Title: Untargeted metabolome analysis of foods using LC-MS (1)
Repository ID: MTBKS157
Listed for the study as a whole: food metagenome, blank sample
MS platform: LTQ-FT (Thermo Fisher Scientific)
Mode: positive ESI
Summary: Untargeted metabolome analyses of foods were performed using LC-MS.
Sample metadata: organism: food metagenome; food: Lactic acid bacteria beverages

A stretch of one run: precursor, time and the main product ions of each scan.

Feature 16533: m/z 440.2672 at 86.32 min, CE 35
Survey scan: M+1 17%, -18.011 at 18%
146.923 / 11, 205.244 / 7, 254.208 / 6, 277.114 / 57, 298.036 / 6, 314.322 / 13, 319.335 / 6, 330.100 / 6, 350.250 / 6, 353.175 / 26, 389.241 / 7, 404.906 / 49, 422.143 / 100, 423.330 / 17

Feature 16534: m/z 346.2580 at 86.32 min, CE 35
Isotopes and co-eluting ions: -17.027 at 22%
126.981 / 43, 136.925 / 26, 141.042 / 26, 169.100 / 22, 191.078 / 16, 209.231 / 55, 227.136 / 60, 240.956 / 19, 293.293 / 19, 310.274 / 52, 311.242 / 23, 315.162 / 41, 328.028 / 92, 328.877 / 100

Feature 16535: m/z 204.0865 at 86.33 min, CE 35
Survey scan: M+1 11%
95.935 / 12, 96.966 / 3, 113.980 / 44, 125.992 / 48, 126.987 / 3, 137.918 / 29, 144.026 / 100, 144.983 / 5, 149.990 / 4, 155.907 / 15, 163.067 / 4, 168.041 / 76, 174.005 / 3, 186.122 / 37

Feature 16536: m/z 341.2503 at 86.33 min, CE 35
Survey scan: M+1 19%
110.030 / 2, 151.178 / 2, 195.019 / 1, 212.970 / 2, 229.160 / 1, 253.051 / 1, 273.034 / 2, 297.752 / 2, 301.371 / 4, 307.294 / 10, 308.275 / 2, 311.361 / 1, 324.740 / 25, 325.398 / 100

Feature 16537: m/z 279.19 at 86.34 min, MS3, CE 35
95.128 / 17, 122.651 / 12, 161.105 / 14, 163.196 / 11, 168.998 / 44, 183.177 / 20, 193.273 / 11, 201.267 / 14, 203.154 / 12, 221.116 / 11, 237.460 / 19, 243.288 / 37, 251.314 / 16, 261.249 / 100

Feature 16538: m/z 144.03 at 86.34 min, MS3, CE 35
97.012 / 2, 126.025 / 100

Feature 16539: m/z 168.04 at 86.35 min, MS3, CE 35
80.042 / 9, 83.728 / 4, 98.019 / 3, 108.965 / 7, 109.981 / 14, 125.906 / 100, 126.939 / 2, 137.900 / 36, 149.977 / 63

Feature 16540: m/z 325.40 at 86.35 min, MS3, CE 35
93.103 / 4, 95.045 / 3, 118.843 / 4, 121.076 / 3, 123.148 / 5, 143.105 / 7, 153.046 / 4, 171.076 / 16, 199.183 / 4, 247.246 / 17, 248.999 / 3, 262.542 / 4, 297.020 / 5, 307.196 / 100

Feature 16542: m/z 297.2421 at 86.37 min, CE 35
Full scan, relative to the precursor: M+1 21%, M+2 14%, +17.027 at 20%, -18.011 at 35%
138.908 / 3, 171.034 / 2, 183.138 / 4, 197.101 / 4, 203.196 / 2, 211.161 / 7, 225.150 / 8, 227.011 / 3, 237.270 / 3, 239.160 / 9, 243.191 / 5, 251.263 / 4, 261.173 / 7, 279.230 / 100

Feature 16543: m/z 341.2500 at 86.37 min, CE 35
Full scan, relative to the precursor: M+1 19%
108.990 / 2, 121.084 / 3, 123.028 / 2, 169.119 / 2, 193.140 / 1, 227.004 / 3, 247.272 / 4, 269.115 / 2, 294.275 / 2, 301.353 / 7, 307.302 / 8, 312.370 / 2, 324.699 / 12, 325.322 / 100

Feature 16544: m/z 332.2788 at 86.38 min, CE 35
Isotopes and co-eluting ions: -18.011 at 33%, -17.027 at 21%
193.982 / 23, 213.048 / 21, 227.144 / 23, 238.189 / 21, 239.236 / 28, 242.977 / 37, 252.945 / 49, 283.025 / 56, 288.155 / 38, 297.195 / 34, 300.372 / 37, 301.034 / 40, 314.223 / 100, 315.197 / 95

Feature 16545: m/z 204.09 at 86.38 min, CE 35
96.864 / 2, 99.124 / 2, 114.000 / 46, 125.963 / 50, 126.980 / 5, 137.859 / 17, 143.920 / 100, 145.143 / 4, 150.092 / 8, 156.004 / 14, 162.128 / 7, 167.952 / 93, 186.076 / 41, 187.047 / 4

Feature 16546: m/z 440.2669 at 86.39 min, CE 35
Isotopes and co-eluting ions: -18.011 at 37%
143.096 / 11, 185.232 / 15, 311.191 / 17, 337.152 / 12, 339.317 / 28, 348.769 / 34, 352.874 / 22, 391.326 / 10, 399.213 / 11, 401.279 / 12, 404.483 / 18, 405.096 / 25, 422.139 / 100, 423.127 / 27

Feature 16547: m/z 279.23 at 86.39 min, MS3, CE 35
121.045 / 12, 136.957 / 12, 154.956 / 10, 161.169 / 17, 168.916 / 16, 175.137 / 12, 177.162 / 17, 182.866 / 9, 203.223 / 24, 217.222 / 10, 221.309 / 59, 235.272 / 11, 243.212 / 59, 261.395 / 100

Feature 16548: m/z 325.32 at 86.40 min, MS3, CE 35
142.697 / 8, 151.113 / 6, 154.978 / 17, 170.937 / 5, 178.827 / 7, 185.161 / 16, 189.354 / 6, 207.492 / 15, 245.305 / 7, 247.274 / 28, 269.257 / 5, 289.440 / 6, 297.165 / 8, 307.289 / 100

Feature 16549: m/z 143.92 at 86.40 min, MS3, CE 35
58.059 / 5, 87.894 / 6, 126.059 / 100

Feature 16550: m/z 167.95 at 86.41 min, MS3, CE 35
108.462 / 30, 110.056 / 46, 126.067 / 100, 126.762 / 4, 137.921 / 37, 150.068 / 69

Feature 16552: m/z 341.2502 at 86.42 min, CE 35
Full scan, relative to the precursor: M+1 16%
121.025 / 2, 135.061 / 3, 149.024 / 2, 157.078 / 1, 173.077 / 1, 176.992 / 1, 223.169 / 1, 247.260 / 7, 259.140 / 2, 270.953 / 1, 287.333 / 1, 299.171 / 3, 305.365 / 3, 323.280 / 100

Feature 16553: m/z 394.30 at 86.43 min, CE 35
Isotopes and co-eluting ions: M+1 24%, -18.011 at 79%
150.137 / 12, 236.156 / 22, 240.842 / 28, 341.270 / 100, 365.203 / 37, 377.671 / 24

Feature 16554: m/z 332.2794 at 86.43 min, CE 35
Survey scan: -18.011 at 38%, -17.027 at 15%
149.112 / 28, 212.860 / 13, 225.109 / 13, 239.207 / 18, 251.247 / 9, 254.106 / 15, 272.185 / 9, 279.033 / 32, 282.982 / 54, 287.215 / 29, 297.128 / 27, 301.193 / 37, 314.083 / 62, 315.125 / 100

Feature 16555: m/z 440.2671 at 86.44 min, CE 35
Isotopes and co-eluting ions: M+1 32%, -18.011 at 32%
152.981 / 7, 158.825 / 8, 229.089 / 6, 269.921 / 24, 275.121 / 9, 339.304 / 25, 355.261 / 20, 391.281 / 4, 394.292 / 48, 404.851 / 6, 422.034 / 100, 423.245 / 57

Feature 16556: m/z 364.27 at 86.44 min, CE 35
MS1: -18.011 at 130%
133.147 / 11, 141.156 / 33, 173.208 / 16, 202.874 / 18, 211.151 / 13, 287.185 / 10, 305.369 / 12, 310.291 / 22, 321.236 / 11, 329.034 / 30, 333.048 / 15, 337.235 / 10, 346.244 / 100, 347.075 / 82

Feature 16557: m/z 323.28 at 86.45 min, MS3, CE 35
125.041 / 10, 157.026 / 20, 169.061 / 27, 181.079 / 16, 183.074 / 79, 197.135 / 40, 205.437 / 17, 245.354 / 67, 247.329 / 22, 255.288 / 12, 265.013 / 17, 281.366 / 16, 287.172 / 36, 305.242 / 100

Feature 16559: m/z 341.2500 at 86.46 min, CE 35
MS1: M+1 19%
109.061 / 2, 120.994 / 3, 135.061 / 2, 156.859 / 1, 205.184 / 2, 211.115 / 1, 231.225 / 1, 241.058 / 1, 245.224 / 2, 247.175 / 4, 259.120 / 2, 299.261 / 3, 305.238 / 3, 323.331 / 100

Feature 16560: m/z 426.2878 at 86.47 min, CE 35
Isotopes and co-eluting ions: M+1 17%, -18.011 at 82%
141.058 / 5, 184.096 / 4, 266.132 / 3, 313.016 / 3, 314.329 / 4, 327.107 / 4, 335.186 / 3, 368.201 / 5, 377.360 / 10, 384.467 / 7, 385.980 / 3, 396.370 / 4, 408.126 / 100, 408.921 / 20

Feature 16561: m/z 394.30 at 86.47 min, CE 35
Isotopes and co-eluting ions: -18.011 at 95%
131.928 / 19, 178.219 / 18, 267.187 / 15, 305.109 / 31, 314.750 / 24, 323.302 / 20, 327.209 / 25, 341.298 / 100, 346.330 / 33, 347.877 / 21, 365.894 / 45, 376.266 / 92, 377.114 / 29, 385.963 / 19

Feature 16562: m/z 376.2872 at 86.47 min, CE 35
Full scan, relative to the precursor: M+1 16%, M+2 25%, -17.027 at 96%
219.073 / 9, 222.833 / 7, 255.070 / 7, 267.281 / 7, 291.293 / 10, 309.269 / 9, 310.787 / 8, 317.356 / 8, 327.196 / 46, 335.012 / 7, 341.238 / 100, 355.430 / 11, 358.142 / 29, 359.229 / 27

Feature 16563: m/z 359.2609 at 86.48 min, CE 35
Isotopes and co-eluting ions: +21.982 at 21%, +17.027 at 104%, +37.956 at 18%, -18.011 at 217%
156.948 / 1, 173.073 / 2, 211.084 / 3, 213.059 / 3, 251.251 / 20, 265.243 / 15, 292.328 / 1, 303.272 / 3, 313.177 / 1, 315.290 / 2, 323.336 / 8, 327.967 / 3, 341.301 / 100, 342.128 / 2

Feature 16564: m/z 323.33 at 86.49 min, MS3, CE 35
119.101 / 9, 149.112 / 14, 153.118 / 7, 155.032 / 10, 168.951 / 26, 183.036 / 53, 197.066 / 32, 205.125 / 9, 245.242 / 31, 247.172 / 29, 281.230 / 8, 287.222 / 32, 295.217 / 6, 305.247 / 100

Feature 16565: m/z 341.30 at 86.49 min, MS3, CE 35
121.018 / 5, 135.068 / 12, 149.165 / 25, 151.057 / 9, 172.858 / 10, 187.203 / 11, 211.050 / 5, 228.511 / 11, 233.218 / 65, 247.295 / 11, 251.640 / 17, 281.150 / 13, 305.591 / 17, 323.324 / 100
